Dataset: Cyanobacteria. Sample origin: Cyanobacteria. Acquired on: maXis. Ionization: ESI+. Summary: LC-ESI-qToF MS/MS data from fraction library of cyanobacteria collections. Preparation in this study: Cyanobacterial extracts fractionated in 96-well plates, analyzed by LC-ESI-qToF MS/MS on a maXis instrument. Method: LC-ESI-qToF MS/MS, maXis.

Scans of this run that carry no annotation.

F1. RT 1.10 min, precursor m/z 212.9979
#m/z (Th)	Height (%)
90.9827	6
97.9930	12
98.9932	7
99.9896	6
107.0000	23
116.0047	30
135.0533	11
137.0018	97
137.0621	5
137.9983	8
146.0072	100
147.0027	7
176.0083	28
177.0050	6

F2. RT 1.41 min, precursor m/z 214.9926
#m/z (Th)	Height (%)
97.9927	25
107.0003	18
116.0039	17
125.0120	6
126.0086	5
135.0541	8
137.0021	100
137.0521	4
138.0018	7
139.0004	5
146.0062	89
147.0061	13
176.0087	30
177.0083	8

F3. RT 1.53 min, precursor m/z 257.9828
#m/z (Th)	Height (%)
109.1030	7
134.9549	50
135.9589	7
146.0074	7
148.9364	7
162.9751	7
167.9428	6
169.9287	7
178.9462	100
179.0237	7
196.9549	25
197.9735	11
207.9873	7
228.9688	7

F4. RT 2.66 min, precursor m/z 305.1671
#m/z (Th)	Height (%)
146.0720	84
154.0477	74
163.9382	91
165.0092	75
192.0873	71
219.1447	71
226.8832	74
227.1381	68
229.0526	68
240.9864	91
251.0177	70
296.1089	68
303.0971	100
303.1914	75

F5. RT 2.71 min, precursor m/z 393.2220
#m/z (Th)	Height (%)
123.0522	75
131.0867	100
171.0410	68
192.8908	67
197.0506	70
228.9261	74
239.0933	89
252.9131	66
299.2024	66
315.1652	88
315.9486	68
316.0424	67
317.0404	67
336.2664	66

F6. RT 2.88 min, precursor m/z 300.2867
#m/z (Th)	Height (%)
101.0626	22
140.1418	100
162.9728	26
179.0659	24
222.0126	27
223.0934	62
235.1676	22
239.0657	35
257.2507	31
261.1812	29
263.7346	55
264.2327	29
283.1840	25
285.9737	23

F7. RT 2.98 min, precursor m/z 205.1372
#m/z (Th)	Height (%)
95.0858	11
124.0121	11
124.9936	11
126.0303	11
131.0388	11
162.0150	29
162.9756	32
164.0605	11
174.9909	13
178.0527	12
178.1215	100
179.1269	22
180.9846	28
203.1119	15

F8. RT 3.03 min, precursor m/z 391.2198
#m/z (Th)	Height (%)
149.0256	16
165.0563	15
181.1250	16
204.8619	15
275.1229	27
315.1499	22
333.1102	21
333.2083	21
346.6734	18
355.1951	19
359.1917	24
373.1961	22
375.2157	27
389.1922	100

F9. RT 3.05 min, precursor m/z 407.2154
#m/z (Th)	Height (%)
196.1187	23
236.1027	24
260.1387	26
289.1442	31
301.1433	23
303.1526	25
319.1129	24
321.1267	36
327.1574	23
333.1719	22
361.1649	25
387.2135	26
405.1898	100
405.2237	86

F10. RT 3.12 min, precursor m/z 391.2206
#m/z (Th)	Height (%)
165.0913	14
203.1165	12
213.0948	12
215.1069	11
223.0953	12
245.1189	12
247.1263	14
283.1318	11
289.1504	13
314.1096	11
357.1723	13
359.1842	11
373.1971	33
389.1927	100

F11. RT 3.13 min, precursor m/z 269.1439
#m/z (Th)	Height (%)
107.0484	52
133.1016	59
137.0962	54
165.0204	62
175.1489	54
178.1270	56
186.0918	60
197.0980	57
204.0990	60
205.0833	53
225.0852	54
233.1548	53
244.0514	58
267.1538	100

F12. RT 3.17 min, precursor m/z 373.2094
#m/z (Th)	Height (%)
107.0856	37
127.0267	37
128.0718	33
172.1283	33
173.0748	34
209.0504	46
209.1022	41
250.9646	35
291.1547	35
299.1561	45
305.2503	47
324.1100	33
357.1971	95
371.1841	100

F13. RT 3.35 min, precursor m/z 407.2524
#m/z (Th)	Height (%)
103.0954	33
109.0738	27
131.0868	49
138.0698	38
139.0365	48
149.0629	26
193.1344	29
231.1116	29
319.1136	35
331.2325	27
373.2189	27
389.2328	100
390.2319	38
405.2193	60

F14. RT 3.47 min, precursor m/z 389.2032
#m/z (Th)	Height (%)
191.0688	51
193.0842	20
231.0971	33
232.1061	23
245.1165	48
246.1130	22
285.1489	45
308.9712	20
326.9783	21
343.1521	57
345.2061	26
355.1940	26
387.2130	62
389.1989	100

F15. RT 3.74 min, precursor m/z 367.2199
#m/z (Th)	Height (%)
105.8884	19
161.0972	17
181.0931	19
207.0990	100
235.1345	22
244.1079	18
277.1073	23
279.1221	47
315.1834	21
325.1429	59
333.2043	65
365.1650	28
365.1954	23
365.2235	22

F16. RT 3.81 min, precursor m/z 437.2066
#m/z (Th)	Height (%)
105.0729	72
161.0567	65
165.0546	99
225.1155	63
251.0402	78
291.1256	72
324.9274	76
331.1158	67
357.2240	100
360.2205	72
381.0371	66
419.2352	67
434.2275	65
435.2762	66

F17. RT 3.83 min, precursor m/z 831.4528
#m/z (Th)	Height (%)
182.9833	6
352.1531	5
357.2014	5
379.1825	6
387.0938	5
419.2418	6
426.2097	6
437.1943	100
438.2011	28
439.2007	16
451.1238	5
489.2184	6
506.2712	5
631.8183	6

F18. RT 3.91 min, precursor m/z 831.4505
#m/z (Th)	Height (%)
164.0811	2
391.2092	2
417.1850	2
417.2225	10
419.2342	2
421.2149	2
437.1934	100
438.1955	23
439.1981	8
453.1656	4

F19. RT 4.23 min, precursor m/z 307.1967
#m/z (Th)	Height (%)
107.0500	11
147.0770	16
152.0834	9
159.9425	10
202.0407	9
205.1215	9
206.1268	100
207.0994	16
207.1313	16
208.1031	10
247.1315	25
265.9001	9
305.1584	15
305.2425	11

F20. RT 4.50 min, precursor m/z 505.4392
#m/z (Th)	Height (%)
123.0985	70
135.0395	67
149.1401	69
201.1699	71
233.1214	67
238.1987	74
247.0012	66
250.0789	84
267.0831	100
296.0233	75
348.1641	64
400.6591	75
444.2469	73
469.7614	73

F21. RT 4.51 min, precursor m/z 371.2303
#m/z (Th)	Height (%)
122.0366	6
161.0968	7
177.1615	6
195.0637	6
241.1007	6
250.0727	7
268.0389	6
269.2099	7
293.2085	100
294.2127	33
354.2094	6
358.1981	7
369.1924	7
369.2192	6

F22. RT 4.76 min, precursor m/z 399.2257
#m/z (Th)	Height (%)
179.0690	15
180.0740	7
205.0864	10
217.1289	8
219.1007	9
245.1138	22
259.1296	17
314.1846	9
331.1848	11
339.1936	100
340.1986	13
341.1928	8
355.1843	11
357.1630	9

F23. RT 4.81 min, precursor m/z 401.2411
#m/z (Th)	Height (%)
165.0508	22
179.0682	14
205.0846	43
239.0933	13
244.1458	10
245.1119	16
259.1294	23
260.1356	10
285.1429	13
314.1869	13
317.1345	18
339.1936	100
340.1954	34
399.2133	37

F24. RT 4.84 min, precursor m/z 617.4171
#m/z (Th)	Height (%)
159.0391	13
187.0691	9
211.0664	7
246.1568	10
251.1232	8
257.1091	16
309.1996	15
313.1774	12
329.2054	8
331.1845	100
332.1159	8
332.1927	30
333.1987	15
347.1721	8

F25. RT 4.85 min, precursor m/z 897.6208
#m/z (Th)	Height (%)
211.0629	48
227.0927	13
229.0755	48
239.0950	29
257.1083	33
275.1192	20
307.1577	97
325.1682	67
326.1718	16
343.1787	42
479.2664	19
611.3849	100
612.3828	48
613.3889	14

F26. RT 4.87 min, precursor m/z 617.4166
#m/z (Th)	Height (%)
145.0229	10
165.0619	6
217.0783	6
245.1127	7
246.1590	4
257.1129	13
309.2031	10
310.2072	8
313.1787	11
325.1680	5
329.1620	5
331.1868	100
332.1893	24
333.2032	27

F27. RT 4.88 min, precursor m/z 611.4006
#m/z (Th)	Height (%)
211.0637	45
229.0736	72
239.0971	14
247.0869	31
257.1063	30
275.1180	15
307.1599	60
308.1607	15
325.1678	100
326.1764	22
331.1857	53
343.1804	48
383.1734	19
479.2701	17

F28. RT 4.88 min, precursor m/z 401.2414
#m/z (Th)	Height (%)
165.0547	38
177.0869	100
199.0681	47
205.0833	39
219.0995	37
229.1179	55
245.1138	41
259.1293	44
269.1537	59
285.1481	36
317.1374	92
339.1985	59
355.1907	58
356.1951	32

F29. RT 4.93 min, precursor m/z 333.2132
#m/z (Th)	Height (%)
104.0076	13
121.1379	10
148.1424	10
173.1326	13
187.1187	11
188.1195	20
205.1266	15
206.1738	20
207.1473	25
229.1234	10
246.2136	100
287.2230	11
313.2410	24
331.2599	12

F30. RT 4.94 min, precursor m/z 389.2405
#m/z (Th)	Height (%)
149.1271	13
153.0897	6
195.1459	6
196.1461	6
207.1452	7
260.1943	9
273.2098	6
291.2600	7
309.2737	100
310.2759	24
311.2792	11
333.2392	7
369.2728	11
387.2991	6

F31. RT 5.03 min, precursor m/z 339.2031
#m/z (Th)	Height (%)
69.9466	26
127.9781	33
139.1688	26
159.1840	25
185.2151	26
209.0863	24
210.2103	25
211.1580	41
227.2430	25
237.2252	23
323.3414	100
326.3119	24
331.3109	34
337.3221	38

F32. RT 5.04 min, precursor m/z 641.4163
#m/z (Th)	Height (%)
206.2208	15
207.1928	32
229.1834	67
229.2202	17
287.2921	35
288.2049	17
315.3378	16
331.3338	31
332.3357	25
333.3548	100
334.3560	33
337.3259	38
355.3466	44
357.3610	42

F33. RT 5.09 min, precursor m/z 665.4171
#m/z (Th)	Height (%)
251.1541	44
252.1609	17
291.1934	16
292.2046	26
309.2104	15
333.2106	12
333.2704	13
339.2626	14
356.2778	10
357.2824	27
379.2714	100
380.2756	35
381.2883	13
383.3078	10

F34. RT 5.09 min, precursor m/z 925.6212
#m/z (Th)	Height (%)
211.1101	21
229.1285	100
247.1417	23
307.2266	67
313.2485	42
325.2414	20
331.2307	45
331.2575	44
349.2488	21
355.2642	32
639.5240	66
640.5259	24
641.5400	23
922.2172	27

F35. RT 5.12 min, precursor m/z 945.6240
#m/z (Th)	Height (%)
211.0628	28
245.0787	24
285.1161	44
303.1300	60
304.1263	26
307.1549	36
315.1260	72
325.1685	31
355.1587	100
356.1611	26
373.1671	45
457.2281	25
659.3828	44
660.3796	33

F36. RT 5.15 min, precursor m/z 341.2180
#m/z (Th)	Height (%)
124.1255	13
134.0727	14
144.0935	16
149.1257	14
155.0403	15
169.0974	14
173.1038	13
185.0974	12
199.1097	13
200.1585	14
211.0630	20
305.0421	15
323.1945	56
339.1914	100

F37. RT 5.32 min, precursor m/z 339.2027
#m/z (Th)	Height (%)
133.0722	26
141.0469	43
165.1282	36
181.0932	25
273.1892	29
275.1016	29
277.1813	50
297.9412	29
301.2173	35
309.1676	25
317.2083	31
323.1986	100
337.1050	28
337.1966	44

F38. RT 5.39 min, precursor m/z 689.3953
#m/z (Th)	Height (%)
190.1000	10
221.1143	7
231.0998	12
270.1237	9
271.1277	29
339.1912	11
340.1978	10
355.1567	8
357.2036	100
358.2066	32
361.1740	8
373.1707	10
379.1852	14
427.2125	7

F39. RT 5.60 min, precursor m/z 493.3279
#m/z (Th)	Height (%)
169.8621	88
171.0599	84
211.0698	96
219.1308	81
230.1239	88
231.0395	89
275.0973	96
319.1996	77
384.2104	82
384.2494	81
396.1879	100
421.2988	89
459.2212	79
477.3288	79

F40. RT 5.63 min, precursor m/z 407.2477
#m/z (Th)	Height (%)
133.0629	14
135.0476	10
199.0742	16
233.1168	8
245.1140	22
249.1552	9
287.1643	9
300.1340	18
309.2032	9
317.1338	37
318.1395	13
327.1447	9
331.1920	12
405.2625	100

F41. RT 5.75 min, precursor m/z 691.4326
#m/z (Th)	Height (%)
151.0355	25
173.0179	13
175.1021	11
229.0714	11
310.2124	14
315.1934	18
337.2337	13
357.2024	100
358.2081	44
359.2176	19
379.1851	35
380.1838	19
380.2417	14
402.2342	13

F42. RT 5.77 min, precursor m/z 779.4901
#m/z (Th)	Height (%)
165.0552	8
179.0675	7
187.1061	6
219.1053	8
237.1713	5
274.1579	8
315.1552	11
341.2073	13
399.2107	7
401.2305	100
402.2343	36
403.2440	37
404.2483	11
405.2248	23

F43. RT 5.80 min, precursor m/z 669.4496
#m/z (Th)	Height (%)
151.0371	14
207.0973	23
229.0831	21
230.1262	17
247.1309	25
257.1060	24
269.1108	24
293.2141	16
335.2169	41
339.1923	32
357.2025	100
358.2047	28
359.2153	29
667.3891	13

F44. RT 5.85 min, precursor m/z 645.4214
#m/z (Th)	Height (%)
206.0873	4
207.0988	59
208.1027	5
211.0615	4
317.2093	7
318.2183	5
331.1896	4
333.1967	5
335.2192	100
336.2222	18
338.2438	5
343.2238	8
351.1816	5
629.3890	4

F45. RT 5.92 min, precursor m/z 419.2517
#m/z (Th)	Height (%)
161.1347	16
219.0987	100
220.1019	15
245.0829	17
245.1224	15
247.1307	31
263.0952	14
273.1491	23
275.0948	16
290.1454	18
317.2108	16
334.1790	15
357.1743	18
417.2550	16

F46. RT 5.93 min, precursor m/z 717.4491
#m/z (Th)	Height (%)
135.0721	13
211.0710	18
252.1122	23
269.1119	16
281.1137	25
359.2244	24
363.1890	20
379.1913	14
381.2000	100
382.2017	26
383.2148	29
397.1665	14
715.3935	14
715.4554	19

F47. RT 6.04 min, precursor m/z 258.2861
#m/z (Th)	Height (%)
132.0341	41
133.0995	36
153.0960	39
165.0666	50
185.0565	33
187.0679	36
189.1586	38
199.1458	34
203.1451	34
219.1037	45
240.1934	33
256.1613	42
256.2664	64
256.2961	100

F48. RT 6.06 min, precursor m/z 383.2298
#m/z (Th)	Height (%)
175.0710	10
193.0766	11
214.0897	11
216.1111	18
253.0788	12
256.1414	25
257.1107	17
273.1476	10
285.1440	11
297.1456	100
298.1512	24
365.2069	18
381.1880	17
381.2192	14

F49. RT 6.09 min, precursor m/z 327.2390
#m/z (Th)	Height (%)
117.0723	41
141.0699	42
149.0992	61
154.0779	59
159.1156	40
169.1029	87
169.1210	43
173.1313	100
215.1163	39
279.2325	56
286.3093	41
307.2078	65
325.2108	82
325.2400	43

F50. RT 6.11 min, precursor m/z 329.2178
#m/z (Th)	Height (%)
106.0730	23
119.0872	15
131.0894	22
141.0676	20
145.1024	29
147.1145	17
157.1001	20
165.0311	16
169.1003	30
185.1321	23
202.1674	14
217.1515	15
241.1974	18
327.2307	100

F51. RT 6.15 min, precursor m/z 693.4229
#m/z (Th)	Height (%)
121.0255	10
190.0975	15
219.0988	8
231.0993	35
232.1006	6
253.0791	8
257.1077	6
341.2070	28
342.2122	19
357.1816	9
359.2195	100
360.2207	21
375.1846	6
381.2026	6

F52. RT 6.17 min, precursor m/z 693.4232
#m/z (Th)	Height (%)
213.0374	5
219.0974	4
231.1004	67
232.1037	5
341.2091	23
342.2129	11
357.1747	9
357.2017	6
359.2200	100
360.2216	21
363.1971	5
381.1989	5
383.2061	5
693.4254	4

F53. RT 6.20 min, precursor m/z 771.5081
#m/z (Th)	Height (%)
171.0622	71
207.1386	70
259.1355	67
273.1792	68
281.0736	81
291.1752	70
357.1784	66
373.2443	74
401.2318	85
407.2743	70
419.2343	100
422.1973	67
427.2419	82
497.1649	71

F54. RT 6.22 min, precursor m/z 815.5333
#m/z (Th)	Height (%)
203.0691	38
239.1773	38
353.1703	39
359.2133	46
371.2194	36
381.2204	36
385.2369	49
394.1821	35
417.2578	61
419.1888	61
419.2397	100
420.2443	58
462.3096	42
727.3461	34

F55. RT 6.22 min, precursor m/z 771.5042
#m/z (Th)	Height (%)
153.0151	63
157.9981	62
196.0418	64
229.1408	74
243.1174	62
293.2234	64
309.2204	68
365.2278	72
375.1808	100
385.2411	63
426.1041	65
445.2013	59
503.1783	64
767.3724	69

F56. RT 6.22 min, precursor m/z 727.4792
#m/z (Th)	Height (%)
202.1202	44
235.0191	44
343.1447	74
344.1529	47
361.2416	56
373.1750	53
381.2553	56
385.2374	100
387.2491	54
401.2279	50
403.2381	42
412.1287	73
423.2371	41
580.3495	43

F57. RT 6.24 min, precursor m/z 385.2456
#m/z (Th)	Height (%)
135.0771	12
194.0902	12
201.1708	13
217.0842	100
218.0884	17
239.1297	14
253.1561	13
257.1443	18
275.2129	12
297.1864	13
325.2210	16
339.1893	41
365.2157	16
383.2168	64

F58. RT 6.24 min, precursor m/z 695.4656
#m/z (Th)	Height (%)
179.0674	14
191.0682	38
215.1404	12
217.0851	11
231.1034	13
337.2350	10
341.2079	9
359.2202	100
360.2239	28
361.2290	16
363.1909	15
381.2037	32
383.2178	48
384.2221	9

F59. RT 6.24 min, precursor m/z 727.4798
#m/z (Th)	Height (%)
199.0257	62
217.1176	62
233.9953	65
245.0857	63
261.1517	62
279.0526	63
305.2162	62
343.1376	90
383.1658	70
385.2362	82
393.2504	100
403.2479	77
404.2472	72
412.1284	80

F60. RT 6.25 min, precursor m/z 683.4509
#m/z (Th)	Height (%)
133.0632	57
235.1271	96
299.1616	75
313.1383	69
319.2256	61
343.1477	99
344.1524	74
345.1999	86
349.2293	68
359.2170	100
360.2241	70
361.2345	79
369.2342	56
385.2342	67

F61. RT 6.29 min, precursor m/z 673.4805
#m/z (Th)	Height (%)
149.0944	4
191.0688	45
192.0720	4
235.1293	8
257.1111	2
337.2357	25
338.2403	5
341.2073	10
342.2087	3
353.1974	3
357.1729	4
359.2192	100
360.2217	20
361.2284	6

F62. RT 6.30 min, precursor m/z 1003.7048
#m/z (Th)	Height (%)
195.0330	22
239.0978	27
257.1055	41
275.1163	14
335.1874	41
339.1617	17
353.1999	38
357.1738	100
358.1768	38
371.2103	17
375.1830	36
557.3160	39
671.4212	18
672.4207	13

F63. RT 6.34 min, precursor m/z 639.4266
#m/z (Th)	Height (%)
158.1030	44
229.1315	44
247.1301	53
319.2235	100
321.2033	62
322.2012	56
325.2170	66
327.2288	51
337.2303	54
338.2408	46
341.2047	96
342.2097	45
343.2234	63
371.2084	61

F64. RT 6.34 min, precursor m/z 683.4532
#m/z (Th)	Height (%)
257.1131	72
287.1651	65
319.2238	100
320.2314	76
321.2290	59
329.1743	51
345.2045	50
359.2112	50
361.2271	58
365.1970	52
369.2462	55
385.2365	93
386.2398	100
391.1982	58

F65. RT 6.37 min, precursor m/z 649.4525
#m/z (Th)	Height (%)
169.1158	5
177.1250	4
235.1308	28
236.1359	7
319.2235	8
335.1863	12
335.2166	6
337.2356	100
338.2382	30
339.2436	5
341.2091	5
353.2001	13
371.2060	13
631.4260	8

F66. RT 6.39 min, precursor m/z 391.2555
#m/z (Th)	Height (%)
133.0860	48
161.0620	45
189.0332	49
199.0665	44
211.0630	64
213.1187	47
229.0674	59
239.1249	46
289.1429	67
303.2444	46
305.1743	61
353.1954	47
373.1565	74
389.2281	100

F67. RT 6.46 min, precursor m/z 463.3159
#m/z (Th)	Height (%)
171.0626	23
178.9987	16
188.0611	20
208.9916	14
211.0699	14
219.0940	38
246.9634	16
256.2290	15
287.1690	13
311.1975	14
323.2002	100
324.2036	18
383.2209	53
384.2156	44

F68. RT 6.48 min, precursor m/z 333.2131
#m/z (Th)	Height (%)
110.0354	19
117.0697	11
135.0789	15
155.1064	10
163.0756	20
165.0492	10
167.0700	12
193.0851	27
204.1127	100
205.1160	14
207.0987	16
236.1053	13
279.2335	11
331.2246	44

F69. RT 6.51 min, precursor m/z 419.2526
#m/z (Th)	Height (%)
155.0326	19
179.0689	37
207.0999	18
208.1038	19
219.1007	84
273.1123	25
275.1197	21
275.2008	22
291.1199	39
331.1573	25
345.1649	18
385.2334	100
386.2365	33
401.2256	20

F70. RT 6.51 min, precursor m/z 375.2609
#m/z (Th)	Height (%)
103.0530	35
129.0759	32
145.0159	30
155.0946	44
187.1470	35
205.0871	32
235.1102	31
279.1588	41
307.2280	58
319.2096	30
335.1898	30
337.2420	31
373.1959	30
373.2340	100

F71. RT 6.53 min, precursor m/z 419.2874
#m/z (Th)	Height (%)
101.8887	28
108.0930	27
173.1403	34
207.0988	41
219.0993	100
254.9685	26
259.1340	37
287.1630	56
293.1361	59
307.2223	51
319.2231	36
337.2343	41
338.2361	71
385.2348	97

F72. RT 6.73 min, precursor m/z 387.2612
#m/z (Th)	Height (%)
129.0736	17
215.1072	19
217.0848	18
235.1086	16
257.1130	74
258.1196	25
271.1467	16
300.1398	15
307.2262	15
329.1543	15
340.2195	22
370.2567	15
385.2343	100
385.2924	24

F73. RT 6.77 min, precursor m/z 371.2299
#m/z (Th)	Height (%)
163.0740	10
167.0677	8
203.1027	6
230.1281	7
231.1033	6
243.1357	46
244.1399	8
270.3141	5
283.1665	11
284.1751	100
285.1781	14
301.1774	6
325.1762	8
369.2344	5

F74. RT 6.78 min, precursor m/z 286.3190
#m/z (Th)	Height (%)
126.9820	47
137.1316	49
143.0838	39
167.1547	40
177.0933	52
184.0323	42
189.2330	44
192.1045	56
227.0938	36
238.1442	42
243.0925	38
244.0957	40
255.1818	49
284.3221	100

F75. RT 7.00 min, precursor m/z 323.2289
#m/z (Th)	Height (%)
137.0601	7
138.0631	6
149.0938	14
165.0895	5
179.1096	5
180.1112	11
221.1162	100
222.1181	13
249.1831	7
277.1808	28
278.1850	7
305.2073	18
321.1809	53
321.2403	64

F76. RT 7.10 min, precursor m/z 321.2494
#m/z (Th)	Height (%)
111.0866	18
143.0837	21
180.1170	18
185.0864	19
193.0831	62
193.1345	22
221.1129	100
241.1600	19
259.2060	26
305.2096	26
305.2511	39
319.0543	20
319.1862	19
319.2249	29

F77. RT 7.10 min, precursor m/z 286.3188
#m/z (Th)	Height (%)
123.0480	10
142.0999	10
185.0810	10
192.1043	10
205.1157	10
216.1799	12
237.1837	10
238.1685	10
252.2052	10
262.9810	11
268.3011	18
284.1715	10
284.2986	17
284.3279	100

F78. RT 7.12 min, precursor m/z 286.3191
#m/z (Th)	Height (%)
98.1037	37
155.1068	30
166.9074	30
173.0615	38
207.0839	27
227.1442	36
229.1883	25
240.9248	27
241.0793	26
249.1045	25
252.2048	29
269.3015	27
279.0017	24
284.3299	100

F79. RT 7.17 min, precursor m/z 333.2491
#m/z (Th)	Height (%)
143.0856	39
149.0973	38
161.1331	58
209.1247	39
229.1213	48
235.2056	39
291.1713	48
293.2494	33
299.1995	45
309.1735	34
315.2355	36
331.1968	36
331.2235	100
331.2615	48

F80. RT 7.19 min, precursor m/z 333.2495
#m/z (Th)	Height (%)
54.9729	48
135.1208	50
136.9777	49
156.0876	49
199.1461	50
209.1352	57
235.1652	55
247.1145	44
248.1416	69
265.0764	46
309.1740	100
314.2238	46
331.2295	47
331.2648	65

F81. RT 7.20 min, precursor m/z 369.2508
#m/z (Th)	Height (%)
63.9944	37
165.0524	100
197.0230	35
203.1142	36
205.0811	46
205.1101	35
218.0654	36
233.1159	47
244.1444	56
284.1749	51
291.1616	38
306.1656	38
353.2134	44
367.2710	49

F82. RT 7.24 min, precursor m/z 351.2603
#m/z (Th)	Height (%)
106.1279	28
111.0821	25
128.0467	28
151.0735	38
175.0646	25
200.1268	26
253.0838	25
269.0857	25
282.8996	32
333.2369	39
334.2403	25
340.1786	30
349.1772	100
349.2289	42

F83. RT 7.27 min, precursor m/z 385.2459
#m/z (Th)	Height (%)
177.0911	15
178.0965	9
218.1270	10
244.1417	11
257.1517	46
258.1579	17
297.1839	12
298.1902	100
299.1910	18
315.1892	17
339.1932	23
365.2821	9
367.2228	11
383.2964	12

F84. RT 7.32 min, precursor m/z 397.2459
#m/z (Th)	Height (%)
119.0848	16
153.0537	13
189.0869	36
269.1518	14
270.1593	13
273.1454	19
291.1852	16
310.1887	24
321.2364	23
327.1908	13
339.1966	22
351.1930	100
352.1951	26
379.2273	35

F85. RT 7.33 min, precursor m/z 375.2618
#m/z (Th)	Height (%)
109.0281	63
161.1325	53
185.0999	70
197.0564	53
203.1112	72
209.0475	53
246.1330	65
252.1292	55
291.1614	59
297.2063	75
307.1969	100
333.1468	55
355.2281	53
356.2842	80

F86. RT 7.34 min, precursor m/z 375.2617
#m/z (Th)	Height (%)
120.0640	47
133.0635	61
185.1106	49
207.1000	86
228.0690	52
244.1491	78
276.2430	50
287.1984	74
288.9254	49
305.1596	49
319.1774	50
327.1902	100
357.7015	47
373.2401	69

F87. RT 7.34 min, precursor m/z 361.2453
#m/z (Th)	Height (%)
91.1208	10
110.0152	11
194.1302	12
215.1801	10
223.1350	18
233.1492	21
234.1604	15
235.1289	84
274.1912	100
275.1882	15
275.2318	12
305.1979	11
306.1830	10
315.1902	14

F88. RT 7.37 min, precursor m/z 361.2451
#m/z (Th)	Height (%)
131.0844	11
193.1176	12
232.1428	20
235.1296	100
274.1897	75
286.3112	11
301.2171	14
306.1784	19
315.1920	32
317.2176	10
343.2227	24
345.2468	10
358.2401	12
359.2431	22

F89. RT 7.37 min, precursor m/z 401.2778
#m/z (Th)	Height (%)
119.0890	65
122.0948	56
156.0823	56
168.0688	83
231.1718	60
300.2843	60
304.1001	58
317.2141	65
323.2174	64
357.2911	63
376.2155	62
383.2920	56
385.2840	70
399.3071	100

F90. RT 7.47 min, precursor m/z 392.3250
#m/z (Th)	Height (%)
150.0936	31
178.1211	26
220.1668	24
221.1739	100
222.1771	22
223.0895	21
250.1775	63
262.1779	23
290.2112	24
333.1647	17
347.3221	22
350.2696	33
374.3064	55
375.3069	31

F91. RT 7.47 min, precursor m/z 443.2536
#m/z (Th)	Height (%)
147.0840	7
295.2035	9
301.2178	11
305.7266	7
323.1978	100
324.2033	17
355.2268	17
362.1187	7
365.2622	13
376.9920	7
383.2181	54
384.2232	17
385.2287	8
440.3111	10
